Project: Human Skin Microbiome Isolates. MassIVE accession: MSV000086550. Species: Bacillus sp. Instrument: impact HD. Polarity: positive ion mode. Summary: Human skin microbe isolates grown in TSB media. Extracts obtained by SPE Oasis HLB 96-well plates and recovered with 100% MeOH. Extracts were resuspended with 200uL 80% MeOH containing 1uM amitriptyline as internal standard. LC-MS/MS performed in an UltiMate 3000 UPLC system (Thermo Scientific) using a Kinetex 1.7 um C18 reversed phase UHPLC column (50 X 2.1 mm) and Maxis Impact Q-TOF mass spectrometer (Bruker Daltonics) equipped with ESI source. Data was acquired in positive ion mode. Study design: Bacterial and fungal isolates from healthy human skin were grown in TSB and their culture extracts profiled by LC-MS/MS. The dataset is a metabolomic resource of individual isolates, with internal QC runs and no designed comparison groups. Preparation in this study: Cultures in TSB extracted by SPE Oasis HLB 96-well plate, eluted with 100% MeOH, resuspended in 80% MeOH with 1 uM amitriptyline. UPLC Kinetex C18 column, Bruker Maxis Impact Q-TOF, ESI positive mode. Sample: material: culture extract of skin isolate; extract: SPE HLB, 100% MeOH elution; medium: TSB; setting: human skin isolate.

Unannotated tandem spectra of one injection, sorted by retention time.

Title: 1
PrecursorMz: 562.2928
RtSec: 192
masses: [263.1248,120.0538,171.0551,70.0318,86.0653,229.1371,129.0765,449.2360,326.1972,226.1384,155.0591,166.0644,318.1342,326.1632]
heights: [100.0,37.9,36.5,32.2,30.0,29.2,27.1,24.6,23.0,22.3,21.9,21.8,21.1,19.6]

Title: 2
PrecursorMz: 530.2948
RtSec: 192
masses: [229.1383,155.0587,127.0608,70.0315,230.1411,120.0541,284.1266,181.0290,183.1293,217.1164,156.0606,302.1384,128.0635,129.0776]
heights: [100.0,53.5,38.6,15.9,13.9,13.4,7.2,6.1,5.7,5.2,5.2,5.1,3.7,3.6]

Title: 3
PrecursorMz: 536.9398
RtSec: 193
masses: [263.1252,211.1269,215.1217,229.1382,129.0770,70.0314,169.1126,183.1291,120.0543,226.1384,136.0512,84.0492,197.1093,264.1293]
heights: [100.0,45.3,43.2,43.1,39.4,35.0,33.9,31.6,31.3,27.6,24.6,22.7,19.1,18.2]

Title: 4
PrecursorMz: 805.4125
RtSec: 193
masses: [635.3041,300.1084,636.3071,805.4133,447.1845,504.2046,637.3081,263.1246,171.0550,617.2948,419.1861,470.2191,618.2967,448.1858]
heights: [100.0,37.0,36.8,32.6,17.0,9.9,9.9,9.9,9.8,9.7,8.1,6.9,5.6,5.5]

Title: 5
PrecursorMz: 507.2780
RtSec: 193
masses: [120.0539,235.0919,229.1385,229.1017,86.0654,70.0312,136.0510,263.0885,236.0948,129.0762,348.1802,121.0575,279.1562,156.1151]
heights: [100.0,86.1,44.8,40.3,35.5,21.4,20.6,17.8,16.4,15.1,13.9,12.6,11.2,11.0]

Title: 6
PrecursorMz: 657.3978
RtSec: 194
masses: [360.1827,263.1248,361.1863,199.1256,171.1282,264.1278,197.1096,70.0316,169.1115,195.0941,120.0538,229.1378,459.2549,126.0290]
heights: [100.0,55.2,22.8,16.7,10.2,10.0,5.8,4.8,4.2,3.8,3.6,3.5,3.5,3.4]

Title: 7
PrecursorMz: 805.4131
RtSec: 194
masses: [635.3035,300.1068,636.3055,171.0552,447.1819,120.0540,419.1857,805.4120,504.2054,617.2938,263.1247,301.1090,589.2935,143.0571]
heights: [100.0,81.1,38.6,32.9,31.0,17.7,16.9,16.1,15.0,15.0,13.3,11.5,10.3,9.8]

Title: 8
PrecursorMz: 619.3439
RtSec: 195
masses: [540.0035,318.1699,477.9851,189.0674,558.0150,261.1453,233.1486,120.0541,475.9906,393.9632,455.9827,171.0553,413.9713,415.9666]
heights: [100.0,40.1,36.6,34.3,29.2,26.9,26.1,23.1,20.9,20.5,18.3,15.5,13.0,11.7]

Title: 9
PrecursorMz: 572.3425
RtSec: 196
masses: [473.2711,169.1121,376.2149,474.2750,197.1093,217.1162,245.1132,120.0543,70.0316,279.1577,126.0287,360.1829,377.2185,572.3413]
heights: [100.0,39.7,37.8,33.4,33.3,33.2,29.8,22.0,21.6,19.2,11.9,9.3,9.0,7.7]

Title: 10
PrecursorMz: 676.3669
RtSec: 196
masses: [318.1346,171.0552,506.2579,120.0542,431.2231,507.2602,290.1365,403.2272,233.1492,319.1375,188.0840,460.2504,143.0585,143.0939]
heights: [100.0,76.5,59.1,27.2,22.6,22.1,19.8,18.4,15.5,14.6,13.2,12.8,12.6,12.6]

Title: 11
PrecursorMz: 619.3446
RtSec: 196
masses: [540.0035,477.9849,558.0131,318.1700,189.0673,475.9893,393.9640,455.9824,233.1489,413.9713,261.1451,120.0543,331.9438,415.9669]
heights: [100.0,38.8,32.7,27.6,24.4,22.8,20.0,19.2,16.8,15.8,15.8,15.4,12.0,11.8]

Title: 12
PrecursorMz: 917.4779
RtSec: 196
masses: [729.3954,917.4760,730.3948,701.3984,601.3325,189.0676,318.1336,559.2851,171.0547,711.3859,431.2232,616.3096,573.3348,789.4163]
heights: [100.0,66.1,42.8,41.4,40.6,38.1,35.1,32.0,31.2,27.7,27.6,27.4,25.4,23.6]

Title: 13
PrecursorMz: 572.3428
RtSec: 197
masses: [473.2714,169.1121,376.2150,474.2747,217.1164,197.1091,245.1133,279.1574,120.0540,70.0314,126.0292,360.1827,377.2182,195.0938]
heights: [100.0,41.2,38.3,36.5,35.3,30.2,28.1,22.7,18.6,18.1,12.3,11.5,11.0,8.7]

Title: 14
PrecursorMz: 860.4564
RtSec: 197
masses: [860.4554,672.3716,644.3768,189.0673,318.1337,673.3742,559.2872,474.2659,361.1786,502.2637,601.3328,389.1754,431.2226,171.0555]
heights: [100.0,95.0,57.0,41.4,38.9,36.4,34.8,24.7,23.8,23.2,22.5,22.4,22.2,21.9]

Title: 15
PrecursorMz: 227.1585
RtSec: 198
masses: [154.1359,86.0653,114.0640,182.1328,92.9903,113.0071,227.1586,72.0102,182.0624,130.9779,98.0680,122.9976,134.9961,136.9953]
heights: [100.0,77.2,29.5,22.5,18.6,13.9,13.8,13.5,11.7,11.6,10.8,10.7,7.9,7.8]

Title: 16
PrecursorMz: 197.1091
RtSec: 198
masses: [154.0518,98.0309,124.0856,70.0319,197.1104,169.1121,141.1154,98.9460,124.9926,153.0441,150.9454,72.0478,155.0561,180.0830]
heights: [100.0,45.1,39.1,35.3,35.3,25.2,18.3,14.8,13.0,11.1,10.0,8.3,7.9,7.2]

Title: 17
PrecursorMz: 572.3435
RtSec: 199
masses: [473.2708,169.1120,376.2155,217.1160,474.2746,197.1093,245.1129,279.1581,70.0314,120.0540,126.0291,195.0938,360.1836,263.1255]
heights: [100.0,46.5,40.6,40.6,36.0,33.8,32.4,25.1,24.3,22.1,16.2,12.0,10.7,10.2]

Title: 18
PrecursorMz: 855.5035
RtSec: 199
masses: [360.1830,397.2374,496.3087,361.1860,263.1254,298.1647,855.5008,497.3124,398.2408,468.3138,197.1094,478.2983,296.1850,369.2417]
heights: [100.0,35.1,33.3,22.0,18.1,17.6,13.9,10.0,7.4,6.9,6.5,5.9,5.9,5.5]

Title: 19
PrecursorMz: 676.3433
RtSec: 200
masses: [460.2874,189.0671,488.2821,375.1942,263.1247,461.2893,347.1985,273.1464,489.2865,386.2360,120.0544,376.1959,318.1706,205.0790]
heights: [100.0,85.5,79.8,74.6,43.3,31.0,30.3,28.4,26.3,22.6,19.8,19.4,19.2,15.7]

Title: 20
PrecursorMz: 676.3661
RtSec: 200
masses: [189.0674,460.2868,375.1950,273.1461,120.0540,177.0814,245.1493,488.2831,347.1985,205.0787,86.0652,318.1703,386.2357,228.1176]
heights: [100.0,57.0,49.2,47.8,34.3,31.9,29.8,29.8,28.2,26.5,23.9,21.6,21.0,18.7]

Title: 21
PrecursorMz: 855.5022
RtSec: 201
masses: [360.1832,397.2375,496.3091,361.1859,298.1646,263.1248,855.5006,497.3119,369.2412,296.1854,197.1091,468.3122,398.2396,478.2993]
heights: [100.0,35.1,33.9,22.0,18.9,17.6,13.0,9.5,7.5,7.3,7.1,7.1,6.6,5.7]

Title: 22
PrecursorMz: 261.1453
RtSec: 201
masses: [120.0539,188.1234,103.0255,132.0549,105.0417,121.0567,113.0072,114.0638,91.0239,114.0152,170.0845,216.1209,146.0726,86.0648]
heights: [100.0,23.5,11.4,9.5,7.7,7.1,7.0,4.8,4.3,4.2,3.6,3.3,3.2,2.6]

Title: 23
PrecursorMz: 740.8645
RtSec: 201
masses: [263.1248,217.1160,264.1283,226.1382,233.0802,120.0533,714.3837,70.0312,245.1130,166.0643,185.0714,209.0737,136.0499,129.0767]
heights: [100.0,18.4,17.6,17.0,15.2,13.3,12.9,10.1,10.1,9.7,9.6,8.7,7.2,6.4]

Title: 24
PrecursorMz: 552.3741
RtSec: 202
masses: [229.1381,211.1263,183.1291,230.1414,70.0315,324.2170,552.3729,212.1296,86.0655,184.1325,342.2293,306.2063,439.2856,325.2203]
heights: [100.0,49.1,40.4,15.5,12.4,9.0,7.6,7.2,6.8,5.7,5.3,4.3,3.1,2.4]

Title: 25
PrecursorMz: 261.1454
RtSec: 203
masses: [120.0537,188.1236,103.0250,130.9777,132.0561,121.0587,105.0416,148.9882,98.9457,216.1208,113.0078,189.1251,91.0235,116.9577]
heights: [100.0,28.8,11.2,8.6,7.6,7.3,6.9,6.8,6.7,6.0,5.7,5.4,4.9,4.8]

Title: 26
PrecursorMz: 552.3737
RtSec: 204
masses: [229.1383,211.1262,183.1291,230.1415,70.0314,86.0654,324.2175,552.3736,212.1295,184.1330,342.2284,306.2065,439.2850,126.0291]
heights: [100.0,48.8,40.2,15.1,12.1,7.4,7.2,7.0,6.4,5.8,4.2,3.4,3.1,2.5]

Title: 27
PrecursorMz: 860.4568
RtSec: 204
masses: [860.4538,672.3710,644.3775,318.1345,189.0663,120.0536,171.0555,361.1794,673.3737,559.2854,431.2213,360.1833,573.3348,227.0855]
heights: [100.0,81.3,46.2,37.1,35.4,31.8,31.5,27.1,26.4,26.1,23.6,22.4,18.4,18.2]

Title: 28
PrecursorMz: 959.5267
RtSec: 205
masses: [771.4417,601.3341,959.5250,573.3379,789.4182,772.4453,743.4471,488.2464,318.1341,189.0678,658.3553,431.2234,602.3369,790.4199]
heights: [100.0,79.9,54.6,49.6,47.0,44.3,40.4,38.7,36.7,34.3,32.2,29.0,27.6,21.5]

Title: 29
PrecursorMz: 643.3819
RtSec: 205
masses: [183.1291,342.2290,211.1263,155.0587,127.0607,284.1266,343.2320,245.1708,184.1322,302.1380,399.1954,212.1293,70.0314,643.3818]
heights: [100.0,87.2,67.9,56.1,29.2,23.1,20.8,16.1,13.6,13.3,12.8,10.9,9.9,9.7]

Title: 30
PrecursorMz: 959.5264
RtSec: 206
masses: [771.4432,601.3336,959.5250,488.2469,772.4456,573.3390,789.4194,743.4464,658.3554,318.1340,189.0667,431.2237,602.3356,188.0828]
heights: [100.0,73.1,55.6,42.8,40.9,40.6,36.3,35.9,33.0,32.7,29.9,27.6,22.4,18.9]

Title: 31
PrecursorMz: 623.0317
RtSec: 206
masses: [540.0038,623.0312,477.9856,558.0145,393.9635,475.9892,455.9825,413.9701,415.9662,331.9439,541.0066,351.9507,229.1375,289.9312]
heights: [100.0,96.0,38.1,34.9,22.2,21.6,20.1,14.1,13.7,12.1,10.0,7.6,6.7,6.6]

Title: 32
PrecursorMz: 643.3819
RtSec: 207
masses: [183.1289,342.2289,211.1263,155.0586,127.0607,284.1266,343.2319,245.1709,399.1956,184.1321,302.1379,70.0317,217.1164,120.0541]
heights: [100.0,73.9,66.7,57.0,31.0,25.0,16.8,16.1,12.7,11.8,11.8,11.5,10.4,10.3]

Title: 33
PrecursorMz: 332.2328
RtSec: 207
masses: [109.0728,95.0553,81.0377,147.0923,121.0741,203.1598,221.1727,107.0583,133.0755,123.0904,135.0928,130.0393,93.0405,76.0073]
heights: [100.0,93.6,75.6,75.0,70.0,57.8,57.1,55.1,48.0,47.4,36.7,35.5,34.4,34.1]

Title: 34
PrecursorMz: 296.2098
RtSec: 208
masses: [120.0543,130.0400,222.1106,121.0574,103.0252,113.0070,131.0465,223.1135,85.0082,91.0240,205.0834,95.0560,105.0425,148.0518]
heights: [100.0,16.8,13.0,12.8,10.2,9.4,5.4,5.0,4.3,4.3,4.2,3.5,2.6,2.3]

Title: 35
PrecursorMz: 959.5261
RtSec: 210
masses: [771.4433,601.3336,959.5255,789.4178,772.4456,573.3398,360.1835,743.4464,488.2473,318.1346,658.3563,189.0676,431.2223,790.4211]
heights: [100.0,69.4,59.2,50.0,46.0,41.2,38.1,32.9,32.5,30.4,28.9,22.9,21.9,21.2]

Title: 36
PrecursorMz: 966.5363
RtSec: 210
masses: [360.1828,361.1859,508.2725,409.2017,263.1250,607.3448,381.2053,509.2757,480.2770,410.2046,608.3469,169.1117,459.2555,362.1880]
heights: [100.0,23.0,20.4,17.5,16.0,8.2,5.9,5.5,5.3,3.3,3.2,3.1,3.0,3.0]

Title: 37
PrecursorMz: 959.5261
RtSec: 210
masses: [771.4437,360.1828,601.3344,959.5250,789.4177,573.3379,772.4454,318.1343,743.4486,658.3560,488.2473,431.2225,602.3389,263.1258]
heights: [100.0,93.5,66.4,62.2,51.7,51.3,44.6,38.0,34.7,33.1,33.0,24.5,24.4,23.8]

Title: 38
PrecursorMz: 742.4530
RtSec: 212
masses: [211.1265,183.1290,441.3011,155.0589,324.2182,231.1537,742.4513,625.3703,284.1271,399.1953,512.2827,302.1384,484.2874,127.0607]
heights: [100.0,85.8,80.2,53.9,39.6,32.6,30.3,28.6,28.3,27.6,26.1,23.9,23.6,23.0]

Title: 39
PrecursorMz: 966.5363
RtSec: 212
masses: [360.1829,361.1863,508.2731,409.2034,263.1253,607.3425,509.2752,480.2764,410.2040,381.2076,459.2539,362.1884,169.1124,608.3509]
heights: [100.0,21.6,20.7,16.0,15.5,7.1,5.5,4.9,3.9,3.8,3.6,3.3,3.2,2.7]

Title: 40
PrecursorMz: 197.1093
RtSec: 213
masses: [154.0510,124.0858,197.1103,98.0293,70.0311,169.1122,141.1141,98.9448,153.0441,100.0477,72.0453,195.0942,111.9993,155.0615]
heights: [100.0,52.2,27.2,25.2,24.1,21.2,14.6,12.8,10.7,9.0,7.6,5.9,5.7,4.9]

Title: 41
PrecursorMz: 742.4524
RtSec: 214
masses: [189.0678,183.1287,441.3025,155.0581,211.1265,410.2412,120.0550,129.0775,70.0318,324.2165,171.0554,473.2724,127.0607,86.0660]
heights: [100.0,91.9,89.8,89.2,89.1,69.5,54.2,51.2,48.1,46.0,43.9,43.3,42.5,42.1]

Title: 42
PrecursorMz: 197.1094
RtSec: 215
masses: [154.0507,124.0860,98.0307,197.1092,70.0309,169.1114,141.1172,72.0474,153.0420,148.9878,98.9446,100.0479,130.9767,155.0528]
heights: [100.0,43.9,34.8,32.0,31.9,30.9,16.0,14.2,13.5,12.8,8.7,8.1,7.8,7.1]

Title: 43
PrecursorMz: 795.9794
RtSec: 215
masses: [231.1542,441.3012,86.0653,795.9778,280.1519,439.2491,199.0891,211.1260,680.3962,183.1289,189.0665,478.2619,326.1601,227.0869]
heights: [100.0,73.7,69.0,67.7,61.7,56.7,55.7,51.5,50.9,50.3,50.3,46.1,44.0,37.9]

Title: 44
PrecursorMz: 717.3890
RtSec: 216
masses: [245.0973,583.3229,409.2023,508.2734,381.2061,584.3275,169.1121,189.0677,455.2578,310.1283,480.2790,410.2061,246.1018,607.3423]
heights: [100.0,57.6,55.3,46.6,26.5,24.7,24.5,20.3,17.1,16.7,16.2,14.7,14.4,13.6]

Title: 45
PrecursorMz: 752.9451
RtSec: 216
masses: [360.1828,263.1249,361.1861,264.1280,751.4354,362.1878,459.2544,638.3481,70.0317,211.1265,120.0545,189.0660,183.1293,537.2980]
heights: [100.0,35.5,25.4,7.4,5.3,4.4,3.7,3.7,3.6,3.6,3.0,3.0,2.5,2.5]

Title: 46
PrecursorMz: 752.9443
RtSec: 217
masses: [360.1830,263.1251,361.1860,751.4352,264.1270,638.3498,70.0317,189.0672,120.0539,86.0648,211.1277,183.1284,537.2993,459.2525]
heights: [100.0,31.8,25.4,6.2,5.6,4.6,4.2,4.0,4.0,3.5,3.3,3.0,2.9,2.8]

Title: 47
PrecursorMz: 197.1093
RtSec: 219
masses: [154.0505,70.0318,124.0854,98.0306,197.1082,153.0421,169.1116,100.0451,132.9340,141.1152,116.9577,180.0810,130.9758,195.0946]
heights: [100.0,51.4,45.6,43.2,31.8,29.5,28.3,16.5,11.4,11.4,8.0,7.8,7.7,7.7]

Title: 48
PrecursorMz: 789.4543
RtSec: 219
masses: [336.1456,619.3431,318.1342,171.0543,341.2083,120.0540,620.3445,789.4507,86.0647,431.2242,426.3025,263.1238,360.1858,143.0929]
heights: [100.0,93.2,82.4,67.5,39.3,38.0,36.8,35.2,33.6,32.8,32.1,29.3,25.7,24.7]

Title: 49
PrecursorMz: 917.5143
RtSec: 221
masses: [506.2568,917.5134,318.1347,431.2233,507.2611,583.3227,171.0536,120.0537,227.0860,189.0681,403.2279,86.0656,698.3978,384.2513]
heights: [100.0,50.5,25.4,23.8,23.1,22.6,17.3,13.8,12.9,12.8,11.8,11.2,10.7,10.3]

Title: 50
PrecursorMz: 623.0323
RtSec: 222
masses: [540.0037,623.0316,477.9850,558.0153,393.9633,475.9892,455.9822,413.9708,415.9658,331.9437,351.9506,541.0060,289.9318,457.9783]
heights: [100.0,88.3,41.2,33.6,25.9,25.1,21.4,16.3,14.6,12.9,10.3,9.8,8.6,6.6]

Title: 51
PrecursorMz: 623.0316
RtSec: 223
masses: [540.0037,623.0314,477.9855,558.0145,393.9635,475.9903,455.9818,413.9705,415.9657,331.9436,351.9512,541.0063,289.9305,457.9782]
heights: [100.0,81.4,41.0,32.6,25.7,24.1,20.8,16.1,15.4,14.1,9.7,9.4,7.5,6.4]

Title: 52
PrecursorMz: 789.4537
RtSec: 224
masses: [336.1454,341.2084,426.3009,171.0531,337.1483,454.2964,313.2119,239.1597,228.1174,789.4540,86.0647,427.3049,342.2118,171.0914]
heights: [100.0,40.8,29.2,22.7,21.5,19.2,17.7,14.4,14.1,12.5,11.6,8.8,8.7,8.6]

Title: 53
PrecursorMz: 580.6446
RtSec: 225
masses: [169.1122,86.0656,70.0316,231.1541,424.2064,195.0561,500.2826,118.0594,338.1253,197.1100,167.0601,213.0692,84.0128,183.1295]
heights: [100.0,73.6,61.5,49.7,39.2,31.7,28.2,26.6,22.9,21.8,21.6,20.3,19.9,16.5]

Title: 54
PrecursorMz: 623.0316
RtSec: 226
masses: [540.0037,623.0314,477.9846,558.0150,475.9889,393.9633,455.9826,413.9709,415.9659,331.9440,351.9511,541.0057,457.9784,289.9304]
heights: [100.0,90.1,38.4,32.0,22.6,21.5,20.5,13.8,13.0,11.5,9.1,8.6,6.6,5.9]

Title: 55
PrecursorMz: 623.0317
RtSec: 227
masses: [540.0038,623.0314,477.9851,558.0146,393.9634,475.9891,455.9824,413.9700,415.9657,331.9436,541.0054,351.9511,289.9308,457.9789]
heights: [100.0,89.5,36.2,31.7,20.5,20.4,19.4,13.2,12.5,10.6,8.3,7.5,6.9,6.1]

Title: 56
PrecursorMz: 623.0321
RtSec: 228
masses: [540.0043,623.0316,477.9855,558.0155,475.9893,393.9630,455.9825,413.9701,415.9663,331.9444,541.0060,351.9511,289.9315,457.9774]
heights: [100.0,85.4,38.5,33.1,22.5,21.3,19.8,14.8,14.1,10.9,8.7,8.5,7.6,6.0]

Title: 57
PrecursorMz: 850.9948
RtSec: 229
masses: [437.1967,231.1549,409.2003,169.1115,338.1250,550.2844,189.0677,441.3014,607.3025,211.1261,86.0650,438.2018,183.1287,324.2156]
heights: [100.0,60.3,50.5,39.5,35.3,34.5,33.6,30.4,26.8,25.9,25.0,23.4,20.9,18.7]

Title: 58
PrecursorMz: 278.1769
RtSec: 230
masses: [191.0660,233.1157,218.0916,117.0428,205.0822,105.0413,91.0236,155.0626,179.0642,204.0745,203.0668,278.1765,178.0569,129.0441]
heights: [100.0,70.9,69.0,67.2,57.5,53.5,47.1,37.4,35.4,31.4,30.0,29.9,29.5,24.8]

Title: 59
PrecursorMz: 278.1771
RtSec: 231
masses: [191.0658,218.0915,117.0429,233.1161,91.0239,105.0413,205.0822,155.0624,203.0671,179.0644,204.0744,178.0567,278.1767,192.0719]
heights: [100.0,68.7,65.9,62.0,55.7,54.8,52.2,38.1,35.2,34.8,32.7,29.9,23.0,23.0]

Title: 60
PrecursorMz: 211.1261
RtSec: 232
masses: [154.0509,98.0299,211.1258,138.1025,70.0312,183.1274,114.0630,86.0647,155.1309,153.0411,130.9762,137.0466,72.0113,127.0608]
heights: [100.0,79.1,70.3,68.3,47.2,37.3,28.2,22.0,20.2,14.6,11.2,10.2,9.3,8.8]
